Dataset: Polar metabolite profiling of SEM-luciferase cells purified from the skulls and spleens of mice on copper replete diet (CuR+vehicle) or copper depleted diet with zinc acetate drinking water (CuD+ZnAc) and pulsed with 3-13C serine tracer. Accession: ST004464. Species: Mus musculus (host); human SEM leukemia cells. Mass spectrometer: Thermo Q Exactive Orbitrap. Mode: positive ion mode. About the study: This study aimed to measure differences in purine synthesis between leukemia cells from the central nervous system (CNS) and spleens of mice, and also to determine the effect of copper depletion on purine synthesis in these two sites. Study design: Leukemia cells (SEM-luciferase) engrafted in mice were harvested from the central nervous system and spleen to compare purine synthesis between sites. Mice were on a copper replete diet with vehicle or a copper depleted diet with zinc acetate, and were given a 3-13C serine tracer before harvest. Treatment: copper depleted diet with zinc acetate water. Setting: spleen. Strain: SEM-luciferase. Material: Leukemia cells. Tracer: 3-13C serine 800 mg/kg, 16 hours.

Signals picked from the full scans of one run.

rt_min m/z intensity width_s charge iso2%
8.85 102.055 6.4e6 14 - -
8.87 116.034 2.8e6 13 - -
8.87 116.070 2.1e6 24 - -
8.87 720.092 1.8e6 14 1 10
8.87 198.084 1.6e6 14 - -
8.89 134.044 4.6e7 13 1 1
8.89 399.122 1.3e7 18 1 4
8.89 88.039 6.9e6 9 1 -
8.89 113.070 3.6e6 11 1 -
8.89 139.055 1.9e6 13 - -
8.91 176.102 7.4e7 14 1 1
8.91 159.076 6.0e7 16 1 1
8.91 118.086 1.1e7 19 - -
8.91 688.102 6.8e6 14 1 15
8.91 83.060 1.5e6 179 - -
8.91 74.023 1.4e6 14 - -
8.93 130.158 5.3e6 21 - -
8.93 477.052 1.6e6 25 1 -
8.95 345.993 2.2e6 14 - -
8.96 505.039 2.3e8 16 1 7
8.96 508.039 1.4e7 15 1 8
8.96 298.085 3.0e6 32 - -
8.96 306.064 2.5e6 15 1 -
8.98 527.018 1.1e7 17 1 -
8.98 419.059 2.1e6 15 1 -
9.04 105.110 4.0e6 17 - -
9.08 354.995 1.5e7 14 1 53
9.08 173.020 1.3e7 14 1 -
9.08 118.086 1.2e7 10 - -
9.08 98.984 3.5e6 9 - -
9.08 195.002 2.6e6 14 - -
9.08 140.010 2.1e6 14 - -
9.08 448.022 1.2e6 15 - -
9.10 358.990 4.7e6 14 1 5
9.10 230.061 1.2e6 25 - -
9.14 315.068 1.8e7 16 1 -
9.14 721.473 1.3e6 165 1 -
9.14 269.092 1.2e6 266 - -
9.16 198.036 1.4e6 20 - -
9.19 74.096 5.3e6 10 - -
9.19 250.086 3.3e6 20 1 -
9.21 489.085 5.2e6 14 1 3
9.21 431.047 2.7e6 13 1 -
9.21 308.052 1.2e6 13 - -
9.27 325.029 7.2e6 14 1 -
9.27 176.055 5.9e6 24 1 -
9.27 105.110 2.8e6 7 - -
9.27 175.071 2.4e6 25 1 -
9.27 245.107 2.2e6 17 1 -
9.29 293.088 3.4e7 22 1 1
9.29 256.088 1.5e6 31 - -
9.29 160.060 1.2e6 23 - -
9.31 136.061 3.2e6 17 - -
9.37 428.011 5.0e7 14 1 3
9.37 166.070 1.2e7 17 1 6
9.37 74.096 5.7e6 17 - -
9.37 212.041 4.4e6 13 1 -
9.37 449.993 4.2e6 14 1 -
9.37 134.044 1.9e6 10 - -
9.37 235.088 1.5e6 30 - -
9.39 118.086 1.3e7 29 - -
9.39 130.159 5.9e6 173 - -
9.39 136.061 3.8e6 30 - -
9.39 102.055 2.8e6 37 - -
9.39 641.999 2.4e6 15 1 19
9.39 192.049 1.9e6 22 1 -
9.40 608.054 2.5e7 14 1 6
9.40 204.085 7.6e6 13 1 -
9.40 630.037 3.4e6 13 1 6
9.40 648.428 3.2e6 86 1 5
9.40 186.075 3.2e6 13 1 -
9.40 210.059 1.9e6 17 - -
9.40 491.003 1.8e6 21 1 17
9.40 404.987 1.7e6 14 1 -
9.42 348.054 6.2e6 16 1 -
9.42 138.054 3.6e6 13 1 -
9.42 625.081 2.3e6 14 1 -
9.48 647.424 6.9e6 82 - -
9.48 137.045 5.3e6 5 - -
9.48 360.097 1.6e6 20 - -
9.50 231.093 2.6e6 17 1 -
9.52 749.076 3.3e6 10 1 6
9.52 569.022 3.2e6 11 1 -
9.60 349.038 2.6e7 15 1 3
9.60 371.017 2.2e6 17 1 -
9.60 277.130 1.9e6 13 1 -
9.60 205.033 1.5e6 28 - -
9.62 104.107 6.7e7 28 - -
9.62 137.045 1.4e7 14 1 1
9.63 142.026 1.1e8 20 1 1
9.63 283.036 6.0e7 14 1 2
9.63 490.044 1.8e7 11 1 5
9.63 424.042 1.6e7 11 1 3
9.63 305.016 6.3e6 20 1 3
9.63 631.059 5.0e6 11 1 5
9.63 565.050 3.9e6 11 1 -
9.63 165.087 2.2e6 11 - -
9.63 446.021 1.7e6 15 1 -
9.63 706.069 1.4e6 10 1 -
9.63 772.080 1.2e6 10 1 -
